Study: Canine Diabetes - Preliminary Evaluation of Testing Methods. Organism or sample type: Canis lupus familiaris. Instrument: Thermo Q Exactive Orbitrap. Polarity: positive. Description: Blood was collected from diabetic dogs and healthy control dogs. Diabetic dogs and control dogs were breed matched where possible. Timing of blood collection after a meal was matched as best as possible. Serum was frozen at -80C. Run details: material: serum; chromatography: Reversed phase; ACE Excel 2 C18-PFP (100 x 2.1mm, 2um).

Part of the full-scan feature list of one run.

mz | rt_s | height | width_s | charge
244.1282 | 45 | 1.3e5 | 2 | -
153.0755 | 45 | 1.3e5 | 2 | -
123.0650 | 45 | 1.1e5 | 1 | -
115.0501 | 45 | 9.1e4 | 4 | -
240.1311 | 45 | 5.6e5 | 2 | -
296.0650 | 45 | 3.3e5 | 2 | -
334.1035 | 45 | 3.2e5 | 2 | -
252.1072 | 45 | 2.7e5 | 3 | -
196.0637 | 45 | 1.2e5 | 2 | -
126.8950 | 45 | 8.5e4 | 1 | -
154.1336 | 46 | 6.9e5 | 2 | -
261.0473 | 46 | 2.2e5 | 2 | -
78.0662 | 46 | 1.4e5 | 2 | -
212.9644 | 46 | 1.4e5 | 1 | -
95.0599 | 46 | 1.2e5 | 3 | -
312.1212 | 46 | 1.1e5 | 1 | -
100.0756 | 46 | 7.9e4 | 5 | -
200.1014 | 46 | 7.3e4 | 3 | -
111.0805 | 46 | 7.3e4 | 7 | -
170.0420 | 46 | 8.5e5 | 2 | -
214.0582 | 46 | 8.3e5 | 2 | 1
178.1071 | 46 | 3.7e5 | 3 | -
210.9674 | 46 | 3.5e5 | 2 | -
205.0239 | 46 | 3.3e5 | 2 | -
302.1338 | 46 | 3.0e5 | 1 | -
186.0734 | 46 | 2.3e5 | 3 | -
206.0057 | 46 | 1.9e5 | 1 | -
194.9954 | 46 | 1.7e5 | 1 | -
255.0276 | 46 | 1.7e5 | 1 | -
262.0151 | 46 | 1.4e5 | 1 | -
183.0466 | 46 | 9.7e4 | 2 | -
134.0921 | 46 | 9.5e4 | 2 | -
186.0181 | 46 | 9.1e4 | 2 | -
192.0238 | 46 | 1.9e5 | 2 | -
163.0023 | 46 | 1.9e5 | 2 | -
141.0657 | 46 | 7.9e4 | 2 | -
156.0417 | 47 | 8.5e5 | 8 | -
305.1132 | 47 | 7.8e5 | 1 | -
220.0663 | 47 | 7.0e5 | 2 | -
331.0973 | 47 | 6.2e5 | 2 | 1
164.1281 | 47 | 5.9e5 | 1 | -
315.1629 | 47 | 5.2e5 | 1 | -
363.1298 | 47 | 4.1e5 | 2 | -
201.9832 | 47 | 2.9e5 | 3 | -
341.1482 | 47 | 2.6e5 | 1 | -
173.0552 | 47 | 2.5e5 | 2 | -
121.5698 | 47 | 2.4e5 | 2 | -
212.1024 | 47 | 2.3e5 | 2 | -
375.0614 | 47 | 2.3e5 | 2 | -
385.1120 | 47 | 2.2e5 | 1 | -
373.1795 | 47 | 2.2e5 | 2 | -
264.0321 | 47 | 1.5e5 | 2 | -
384.0623 | 47 | 1.4e5 | 2 | -
191.9618 | 47 | 1.2e5 | 3 | -
225.9904 | 47 | 1.0e5 | 2 | -
324.0629 | 47 | 8.0e4 | 1 | -
277.9306 | 47 | 8.0e4 | 1 | -
275.0363 | 47 | 7.6e4 | 1 | -
93.0546 | 47 | 9.3e5 | 3 | -
309.1283 | 47 | 5.3e5 | 3 | -
74.0233 | 47 | 5.0e5 | 2 | -
113.0709 | 47 | 5.0e5 | 2 | -
144.9919 | 47 | 4.3e5 | 4 | -
75.0441 | 47 | 4.1e5 | 2 | -
177.0994 | 47 | 3.7e5 | 2 | -
91.0389 | 47 | 3.3e5 | 4 | -
265.0225 | 47 | 3.1e5 | 5 | -
273.1201 | 47 | 2.9e5 | 2 | -
75.0263 | 47 | 2.7e5 | 2 | -
172.9558 | 47 | 2.3e5 | 2 | -
180.0434 | 47 | 1.8e5 | 2 | -
351.1973 | 47 | 1.8e5 | 1 | -
365.1047 | 47 | 1.6e5 | 3 | -
255.9484 | 47 | 1.6e5 | 1 | -
130.0976 | 47 | 1.6e5 | 1 | -
140.0427 | 47 | 1.6e5 | 1 | -
379.0950 | 47 | 1.6e5 | 1 | -
141.0910 | 47 | 1.3e5 | 2 | -
143.0701 | 47 | 1.0e5 | 2 | -
101.0346 | 47 | 9.2e4 | 2 | -
357.0695 | 47 | 9.0e4 | 1 | -
270.9658 | 47 | 9.0e4 | 1 | -
125.0597 | 47 | 8.2e4 | 3 | -
98.0236 | 47 | 8.1e4 | 1 | -
75.0312 | 47 | 7.9e4 | 1 | -
158.0923 | 47 | 7.9e4 | 1 | -
117.0658 | 47 | 7.7e4 | 1 | -
177.0067 | 47 | 5.8e5 | 2 | -
106.0499 | 47 | 3.7e5 | 4 | -
139.5310 | 47 | 2.5e5 | 3 | -
220.9962 | 47 | 2.2e5 | 2 | -
203.0146 | 48 | 6.4e5 | 2 | -
243.0035 | 48 | 4.1e5 | 2 | -
238.9909 | 48 | 3.1e5 | 2 | -
310.1129 | 48 | 2.0e5 | 3 | -
219.0830 | 48 | 2.0e5 | 2 | -
160.9642 | 48 | 1.9e5 | 3 | -
131.0561 | 49 | 6.4e5 | 3 | -
113.0323 | 49 | 5.1e5 | 3 | -
160.0477 | 49 | 4.1e5 | 3 | -
73.0397 | 49 | 3.4e5 | 3 | -
114.0549 | 49 | 2.9e5 | 10 | -
190.0411 | 49 | 2.4e5 | 2 | -
184.0632 | 49 | 6.7e5 | 3 | -
91.0269 | 49 | 1.6e5 | 6 | -
413.0956 | 50 | 9.1e5 | 3 | -
146.0809 | 50 | 8.9e5 | 4 | -
152.0469 | 50 | 8.5e5 | 4 | -
191.1021 | 50 | 6.7e5 | 3 | -
111.0552 | 50 | 4.4e5 | 6 | -
87.0441 | 50 | 4.3e5 | 8 | -
105.1041 | 50 | 3.5e5 | 3 | -
83.0491 | 50 | 3.2e5 | 4 | -
254.9712 | 50 | 2.3e5 | 4 | -
263.9919 | 50 | 2.1e5 | 4 | -
177.0867 | 50 | 2.0e5 | 4 | -
192.0456 | 50 | 1.7e5 | 4 | -
111.0199 | 50 | 1.7e5 | 4 | -
173.0918 | 50 | 1.4e5 | 4 | -
134.0445 | 51 | 8.3e5 | 3 | -
204.0295 | 51 | 6.4e5 | 3 | -
275.1341 | 51 | 5.7e5 | 3 | -
226.0554 | 51 | 3.9e5 | 5 | -
132.0349 | 51 | 3.5e5 | 4 | -
173.0417 | 51 | 2.0e5 | 8 | -
71.0489 | 51 | 8.0e4 | 8 | -
112.0500 | 52 | 7.6e5 | 3 | -
134.0266 | 52 | 7.2e5 | 3 | -
160.0342 | 52 | 5.4e5 | 3 | -
205.0817 | 52 | 4.7e5 | 4 | -
200.0230 | 52 | 4.4e5 | 3 | -
133.0496 | 52 | 3.6e5 | 4 | -
119.0697 | 52 | 3.4e5 | 4 | -
71.0727 | 52 | 9.6e4 | 3 | -
90.0550 | 52 | 6.1e5 | 14 | -
360.1493 | 52 | 5.4e5 | 3 | -
151.0472 | 52 | 4.5e5 | 2 | -
103.0500 | 52 | 3.9e5 | 7 | -
198.0251 | 52 | 2.3e5 | 4 | -
235.0918 | 52 | 2.2e5 | 4 | -
88.0757 | 53 | 3.2e5 | 22 | -
265.0225 | 53 | 2.0e5 | 3 | -
286.1133 | 53 | 1.3e5 | 4 | -
125.0959 | 53 | 1.3e5 | 50 | -
163.9397 | 53 | 8.3e4 | 5 | -
139.5308 | 54 | 8.9e5 | 4 | -
130.5254 | 54 | 3.5e5 | 4 | -
104.0340 | 54 | 2.3e5 | 4 | -
149.9402 | 54 | 2.3e5 | 14 | -
188.1023 | 54 | 1.6e5 | 4 | -
88.5207 | 54 | 1.5e5 | 20 | -
174.9531 | 54 | 1.2e5 | 3 | -
105.0031 | 54 | 1.1e5 | 9 | -
97.5337 | 54 | 8.7e4 | 20 | -
85.0648 | 54 | 8.6e4 | 18 | -
120.0557 | 54 | 7.7e4 | 7 | -
112.0394 | 54 | 7.4e4 | 13 | -
152.0372 | 54 | 8.9e5 | 3 | -
231.1443 | 54 | 5.3e5 | 3 | -
133.0729 | 54 | 5.1e5 | 5 | -
100.0287 | 54 | 2.3e5 | 15 | -
339.0369 | 54 | 2.1e5 | 3 | -
141.0908 | 54 | 1.2e5 | 15 | -
81.5206 | 55 | 8.1e5 | 22 | -
245.1601 | 55 | 7.0e5 | 2 | -
131.0813 | 55 | 2.8e5 | 5 | -
140.0288 | 55 | 1.2e5 | 5 | -
71.0240 | 55 | 1.2e5 | 3 | -
70.0126 | 56 | 9.3e5 | 22 | -
130.0859 | 56 | 7.2e5 | 4 | -
211.0433 | 56 | 6.7e5 | 3 | -
173.0916 | 56 | 6.5e5 | 3 | -
206.0878 | 56 | 6.4e5 | 3 | -
128.5209 | 56 | 6.3e5 | 3 | -
143.0562 | 56 | 4.9e5 | 3 | -
143.5262 | 56 | 4.9e5 | 3 | -
152.0218 | 56 | 4.4e5 | 3 | -
198.0182 | 56 | 3.8e5 | 3 | -
137.5261 | 56 | 3.1e5 | 3 | -
346.0085 | 56 | 2.3e5 | 6 | -
106.9918 | 56 | 1.6e5 | 18 | -
243.0028 | 56 | 1.6e5 | 2 | -
126.0549 | 56 | 1.2e5 | 13 | -
274.0913 | 56 | 1.1e5 | 3 | -
134.5213 | 56 | 8.6e4 | 6 | -
293.2061 | 57 | 3.2e5 | 2 | -
243.1445 | 57 | 2.7e5 | 3 | -
121.0496 | 57 | 2.3e5 | 6 | -
132.0034 | 57 | 2.1e5 | 19 | -
205.0811 | 57 | 2.0e5 | 3 | -
142.9619 | 57 | 1.7e5 | 11 | -
116.1067 | 57 | 1.2e5 | 6 | -
125.0597 | 57 | 1.1e5 | 13 | -
185.0230 | 57 | 1.1e5 | 13 | -
139.0751 | 57 | 1.1e5 | 13 | -
139.1117 | 57 | 9.7e4 | 13 | -
176.9800 | 57 | 7.8e4 | 13 | -
146.0808 | 58 | 5.1e5 | 5 | -
279.1908 | 58 | 4.8e5 | 3 | -
97.0759 | 58 | 4.1e5 | 5 | -
205.0015 | 58 | 3.1e5 | 6 | -
200.9953 | 58 | 2.0e5 | 14 | -
108.5364 | 58 | 2.0e5 | 11 | -
111.0392 | 58 | 2.0e5 | 18 | -
148.0183 | 58 | 1.9e5 | 19 | -
223.9880 | 58 | 1.5e5 | 16 | -
115.0501 | 58 | 1.1e5 | 13 | -
157.0858 | 58 | 9.3e4 | 13 | -
157.0606 | 58 | 7.0e5 | 3 | -
132.0653 | 58 | 6.7e5 | 4 | -
197.0893 | 58 | 6.0e5 | 2 | -
112.0756 | 58 | 5.8e5 | 3 | -
150.0139 | 58 | 3.8e5 | 20 | -
118.5257 | 58 | 3.5e5 | 5 | -
168.0323 | 58 | 3.2e5 | 3 | -
130.0079 | 58 | 2.7e5 | 21 | -
70.0649 | 58 | 2.3e5 | 4 | -
176.1040 | 58 | 2.0e5 | 2 | -
129.1021 | 58 | 1.9e5 | 3 | -
150.0314 | 58 | 1.5e5 | 3 | -
145.0351 | 58 | 1.1e5 | 18 | -
145.9540 | 58 | 8.8e4 | 19 | -
201.0614 | 59 | 3.9e5 | 2 | -
115.0753 | 59 | 2.8e5 | 37 | -
186.9559 | 59 | 2.3e5 | 18 | -
104.0341 | 59 | 2.1e5 | 5 | -
82.0263 | 59 | 1.9e5 | 16 | -
121.0283 | 59 | 1.6e5 | 5 | -
177.9795 | 59 | 1.3e5 | 15 | -
101.5276 | 59 | 1.2e5 | 9 | -
152.9971 | 59 | 1.2e5 | 14 | -
191.0187 | 59 | 8.5e4 | 8 | -
131.0450 | 59 | 8.2e4 | 13 | -
110.0181 | 59 | 7.5e4 | 3 | -
109.5204 | 60 | 6.2e5 | 5 | -
190.0818 | 60 | 1.9e5 | 3 | -
125.0024 | 60 | 1.6e5 | 18 | -
220.9739 | 60 | 1.4e5 | 5 | -
153.9556 | 60 | 1.3e5 | 15 | -
100.5151 | 60 | 1.2e5 | 5 | -
158.9611 | 61 | 8.5e5 | 21 | -
165.1229 | 61 | 2.2e5 | 3 | -
354.0110 | 61 | 1.2e5 | 5 | -
159.0763 | 61 | 1.1e5 | 5 | -
205.1180 | 61 | 9.8e4 | 4 | -
356.0090 | 61 | 7.4e4 | 4 | -
257.1600 | 62 | 3.4e5 | 3 | -
135.9452 | 62 | 3.0e5 | 21 | -
113.0709 | 62 | 2.6e5 | 3 | -
126.9980 | 62 | 2.4e5 | 18 | -
176.9715 | 62 | 2.2e5 | 12 | -
134.0810 | 62 | 2.2e5 | 5 | -
212.1025 | 62 | 1.9e5 | 3 | -
162.9972 | 62 | 1.2e5 | 18 | -
167.9767 | 62 | 8.9e4 | 13 | -
166.9860 | 62 | 8.2e4 | 8 | -
130.0862 | 62 | 6.1e5 | 4 | -
139.9820 | 62 | 5.5e5 | 20 | -
212.1124 | 62 | 4.0e5 | 3 | -
130.0498 | 62 | 4.0e5 | 7 | -
146.5385 | 62 | 3.7e5 | 3 | -
158.0026 | 62 | 3.6e5 | 21 | -
109.0317 | 62 | 3.5e5 | 3 | -
217.0679 | 62 | 3.2e5 | 3 | -
162.0071 | 62 | 2.9e5 | 81 | -
90.9766 | 62 | 1.6e5 | 17 | -
187.0710 | 62 | 1.5e5 | 4 | -
137.5333 | 62 | 1.5e5 | 2 | -
84.0805 | 62 | 9.9e4 | 4 | -
157.1221 | 62 | 9.9e4 | 79 | -
163.9401 | 62 | 8.9e4 | 8 | -
102.5182 | 62 | 8.3e4 | 7 | -
122.0190 | 63 | 4.2e5 | 21 | -
128.0190 | 63 | 4.2e5 | 19 | -
116.9662 | 63 | 2.6e5 | 18 | -
188.0911 | 63 | 1.0e5 | 4 | -
163.9646 | 63 | 8.1e4 | 13 | -
146.0445 | 64 | 6.2e5 | 4 | -
128.0705 | 64 | 6.1e5 | 4 | -
116.5100 | 64 | 3.0e5 | 3 | -
189.1229 | 64 | 2.6e5 | 3 | -
185.0416 | 64 | 2.6e5 | 4 | -
128.0341 | 64 | 2.4e5 | 4 | -
157.0105 | 64 | 1.8e5 | 3 | -
120.0766 | 64 | 1.8e5 | 31 | -
125.5153 | 64 | 1.7e5 | 3 | -
180.0862 | 64 | 1.5e5 | 6 | -
276.1185 | 64 | 1.5e5 | 3 | -
184.0578 | 64 | 1.3e5 | 4 | -
183.0684 | 64 | 7.7e4 | 4 | -
125.0709 | 65 | 6.7e5 | 4 | -
129.0258 | 65 | 4.3e5 | 3 | -
180.0686 | 65 | 2.3e5 | 6 | -
106.0499 | 65 | 2.2e5 | 3 | -
170.0419 | 65 | 1.7e5 | 3 | -
123.0259 | 65 | 1.6e5 | 3 | -
130.5257 | 65 | 1.5e5 | 3 | -
178.0529 | 65 | 1.1e5 | 4 | -
190.1071 | 65 | 9.2e4 | 3 | -
164.0917 | 65 | 8.4e4 | 3 | -
146.9373 | 65 | 8.2e4 | 13 | -
160.9716 | 65 | 8.1e4 | 13 | -
295.0951 | 66 | 3.7e5 | 3 | -
158.0447 | 66 | 2.5e5 | 2 | -
136.5313 | 66 | 1.4e5 | 2 | -
127.5260 | 66 | 1.2e5 | 2 | -
126.0661 | 66 | 6.1e5 | 4 | -
226.1182 | 66 | 6.1e5 | 3 | -
197.0529 | 66 | 3.2e5 | 4 | -
249.1072 | 66 | 2.6e5 | 3 | -
246.0900 | 66 | 2.3e5 | 3 | -
242.0760 | 66 | 1.8e5 | 4 | -
202.0382 | 67 | 7.2e5 | 4 | -
131.1175 | 67 | 5.2e5 | 4 | -
218.0104 | 67 | 3.1e5 | 4 | -
160.0424 | 67 | 2.3e5 | 3 | -
73.0778 | 67 | 2.2e5 | 2 | -
127.0753 | 67 | 1.8e5 | 75 | -
79.5195 | 67 | 1.7e5 | 16 | -
230.0955 | 67 | 1.4e5 | 3 | -
100.0754 | 68 | 4.8e5 | 3 | -
162.0501 | 68 | 4.6e5 | 4 | -
319.1170 | 68 | 2.3e5 | 3 | -
220.0488 | 68 | 1.7e5 | 3 | -
114.0912 | 68 | 7.6e4 | 35 | -
109.5206 | 68 | 5.1e5 | 2 | -
205.0016 | 68 | 2.6e5 | 3 | -
118.5255 | 68 | 2.5e5 | 3 | -
143.0318 | 68 | 1.8e5 | 4 | -
168.0764 | 68 | 1.7e5 | 4 | -
121.0275 | 68 | 1.3e5 | 4 | -
88.0870 | 68 | 1.2e5 | 3 | -
107.9505 | 68 | 8.9e4 | 13 | -
134.9867 | 69 | 1.9e5 | 19 | -
110.0085 | 69 | 1.7e5 | 3 | -
159.0758 | 69 | 1.2e5 | 2 | -
97.0077 | 69 | 1.0e5 | 14 | -
129.1020 | 70 | 8.2e5 | 3 | -
86.0600 | 70 | 3.3e5 | 4 | -
99.0032 | 70 | 2.1e5 | 20 | -
74.0965 | 70 | 1.4e5 | 4 | -
105.0034 | 70 | 1.4e5 | 13 | -
125.0597 | 70 | 8.4e4 | 82 | -
126.0523 | 71 | 8.9e5 | 3 | -
153.0656 | 71 | 4.3e5 | 3 | -
160.0602 | 71 | 1.9e5 | 3 | -
157.0243 | 71 | 8.2e4 | 3 | -
151.0598 | 72 | 9.3e5 | 3 | -
140.0319 | 72 | 8.5e5 | 3 | -
146.0810 | 72 | 7.8e5 | 3 | -
133.0495 | 72 | 5.1e5 | 7 | -
76.0394 | 72 | 4.2e5 | 4 | -
173.0918 | 72 | 3.6e5 | 2 | -
100.0392 | 72 | 3.6e5 | 87 | -
142.0862 | 72 | 2.9e5 | 2 | -
195.0319 | 72 | 1.1e5 | 5 | -
121.0319 | 72 | 8.8e4 | 5 | -
125.0232 | 72 | 8.3e4 | 5 | -
108.0203 | 72 | 7.3e4 | 5 | -
110.0123 | 72 | 9.3e5 | 4 | -
74.0236 | 72 | 9.0e5 | 3 | -
155.0281 | 72 | 8.9e5 | 3 | -
139.5309 | 72 | 8.5e5 | 4 | -
152.0016 | 72 | 8.4e5 | 4 | -
170.0785 | 72 | 7.5e5 | 3 | -
153.0136 | 72 | 7.1e5 | 5 | -
176.0295 | 72 | 7.1e5 | 5 | 1
146.9963 | 72 | 6.7e5 | 4 | -
115.5301 | 72 | 6.7e5 | 5 | -
128.9858 | 72 | 6.4e5 | 4 | -
315.0184 | 72 | 6.3e5 | 3 | -
255.1081 | 72 | 6.2e5 | 2 | -
190.9633 | 72 | 5.9e5 | 4 | -
219.0171 | 72 | 5.8e5 | 4 | -
165.0068 | 72 | 5.6e5 | 4 | -
119.5193 | 72 | 5.4e5 | 4 | -
216.0175 | 72 | 5.3e5 | 5 | -
112.5257 | 72 | 5.1e5 | 4 | -
265.0225 | 72 | 4.1e5 | 4 | -
131.0274 | 72 | 4.1e5 | 4 | -
98.9842 | 72 | 3.6e5 | 103 | -
225.0344 | 72 | 3.2e5 | 4 | -
85.5096 | 72 | 3.1e5 | 4 | -
177.0242 | 72 | 2.9e5 | 5 | -
110.9753 | 72 | 2.8e5 | 4 | -
128.5247 | 72 | 2.7e5 | 2 | -
126.5364 | 72 | 2.6e5 | 5 | -
159.0136 | 72 | 2.5e5 | 4 | -
185.9842 | 72 | 2.5e5 | 4 | -
181.0083 | 72 | 2.1e5 | 4 | -
116.5283 | 72 | 2.1e5 | 3 | -
171.0241 | 72 | 1.9e5 | 5 | -
162.0759 | 72 | 1.7e5 | 4 | -
151.0179 | 72 | 1.7e5 | 6 | -
106.5248 | 72 | 1.6e5 | 4 | -
275.0079 | 72 | 1.5e5 | 3 | -
74.0015 | 72 | 1.4e5 | 4 | -
244.9629 | 72 | 1.4e5 | 4 | -
220.9964 | 72 | 1.4e5 | 5 | -
91.0390 | 72 | 1.3e5 | 4 | -
